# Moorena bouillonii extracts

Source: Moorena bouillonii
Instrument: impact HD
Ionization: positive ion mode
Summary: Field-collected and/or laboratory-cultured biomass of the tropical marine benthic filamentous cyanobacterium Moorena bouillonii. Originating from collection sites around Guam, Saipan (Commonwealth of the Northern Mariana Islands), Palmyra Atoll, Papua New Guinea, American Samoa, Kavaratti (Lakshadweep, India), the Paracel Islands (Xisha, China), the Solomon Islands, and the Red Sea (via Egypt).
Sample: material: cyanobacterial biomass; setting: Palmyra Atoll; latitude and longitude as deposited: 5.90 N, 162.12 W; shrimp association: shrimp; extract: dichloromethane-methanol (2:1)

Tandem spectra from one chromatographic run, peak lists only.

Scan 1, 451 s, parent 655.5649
{655.564, 100}, {375.244, 5}, {382.326, 3}
{210.130, 3}, {312.169, 3}, {377.256, 2}
{653.503, 2}, {652.504, 2}, {353.279, 2}
{193.064, 2}, {156.115, 2}, {379.211, 1}
{140.083, 1}

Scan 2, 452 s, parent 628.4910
{374.259, 100}, {375.262, 24}, {158.095, 24}
{352.276, 23}, {140.082, 18}, {628.489, 11}
{353.281, 7}, {392.277, 5}, {225.055, 4}
{626.492, 4}, {159.099, 3}, {210.132, 3}

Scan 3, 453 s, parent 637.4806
{637.480, 100}, {634.404, 82}, {383.248, 76}
{225.057, 53}, {635.408, 44}, {352.165, 43}
{479.269, 27}, {384.253, 24}, {210.131, 20}
{353.170, 12}, {226.061, 8}, {480.272, 8}
{232.115, 6}, {510.402, 6}, {156.116, 4}
{211.134, 4}, {257.170, 3}, {385.251, 3}

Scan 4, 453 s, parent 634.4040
{634.404, 100}, {225.057, 52}, {352.165, 46}
{383.248, 40}, {479.270, 28}, {210.131, 19}
{480.270, 9}, {353.168, 8}, {384.251, 6}
{156.114, 6}, {226.061, 6}, {232.115, 4}
{632.503, 3}, {510.403, 3}, {124.995, 3}
{257.175, 3}, {429.327, 3}, {354.172, 2}
{250.127, 2}, {233.118, 2}, {631.499, 2}
{365.203, 2}

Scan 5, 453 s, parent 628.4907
{374.259, 100}, {158.095, 32}, {352.275, 26}
{375.260, 23}, {140.083, 21}, {628.493, 10}
{159.098, 5}, {353.281, 5}, {392.268, 4}
{626.484, 3}, {355.059, 3}, {210.130, 3}

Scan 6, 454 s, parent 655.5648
{655.564, 100}, {210.132, 4}, {158.096, 3}
{369.237, 2}, {652.499, 2}, {353.280, 2}
{375.242, 2}, {312.171, 2}, {397.259, 2}
{653.383, 2}, {653.279, 1}, {375.202, 1}
{100.084, 1}, {382.327, 1}, {283.257, 1}
{653.587, 1}, {156.116, 1}, {399.289, 1}
{653.503, 1}

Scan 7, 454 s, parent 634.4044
{634.405, 100}, {352.164, 48}, {225.057, 47}
{383.249, 41}, {479.270, 29}, {210.131, 18}
{353.167, 10}, {384.252, 9}, {232.115, 9}
{480.273, 8}, {226.060, 6}, {257.174, 5}
{211.132, 3}, {510.401, 3}, {124.995, 3}
{312.174, 2}, {156.117, 2}, {429.332, 2}
{334.152, 2}, {481.275, 2}, {632.501, 2}
{377.241, 2}

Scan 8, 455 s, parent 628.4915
{374.259, 100}, {352.276, 26}, {158.094, 25}
{140.082, 20}, {375.261, 18}, {628.493, 11}
{353.278, 4}, {355.061, 4}, {625.031, 4}
{393.276, 3}, {625.487, 3}, {177.142, 3}

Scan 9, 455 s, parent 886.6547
{886.653, 100}, {591.258, 30}, {609.273, 20}
{592.265, 9}, {262.127, 7}, {610.273, 6}
{531.235, 5}, {616.385, 4}, {869.569, 4}
{210.131, 4}, {532.395, 4}, {759.549, 4}
{549.250, 4}, {632.450, 3}, {608.261, 3}
{489.291, 3}, {633.459, 3}, {593.269, 2}
{362.183, 2}, {617.396, 2}, {559.224, 2}
{632.389, 2}

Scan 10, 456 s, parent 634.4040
{634.403, 100}, {352.164, 51}, {225.057, 47}
{479.268, 30}, {210.130, 20}, {383.247, 10}
{353.168, 9}, {232.112, 7}, {480.273, 6}
{226.061, 6}, {124.996, 5}, {156.118, 3}
{384.255, 2}, {250.127, 2}, {481.275, 2}
{334.158, 2}, {631.496, 2}, {357.198, 2}
{532.377, 2}, {211.135, 2}

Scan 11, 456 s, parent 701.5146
{701.513, 100}, {503.347, 4}, {699.498, 3}
{326.248, 3}, {445.287, 2}, {574.435, 2}
{575.441, 2}, {699.586, 2}, {493.365, 2}
{494.363, 2}, {504.348, 2}, {400.293, 1}
{517.370, 1}, {353.269, 1}, {699.680, 1}
{698.683, 1}, {395.257, 1}, {614.597, 1}
{423.283, 1}, {495.375, 1}, {446.293, 1}
{475.307, 1}

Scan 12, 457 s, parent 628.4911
{374.259, 100}, {158.095, 33}, {375.262, 28}
{352.277, 23}, {140.083, 19}, {628.490, 12}
{353.281, 10}, {625.479, 6}, {400.292, 6}
{210.131, 5}, {355.066, 5}, {225.057, 5}
{352.165, 4}, {625.037, 4}, {141.085, 4}
{121.074, 4}, {626.502, 3}
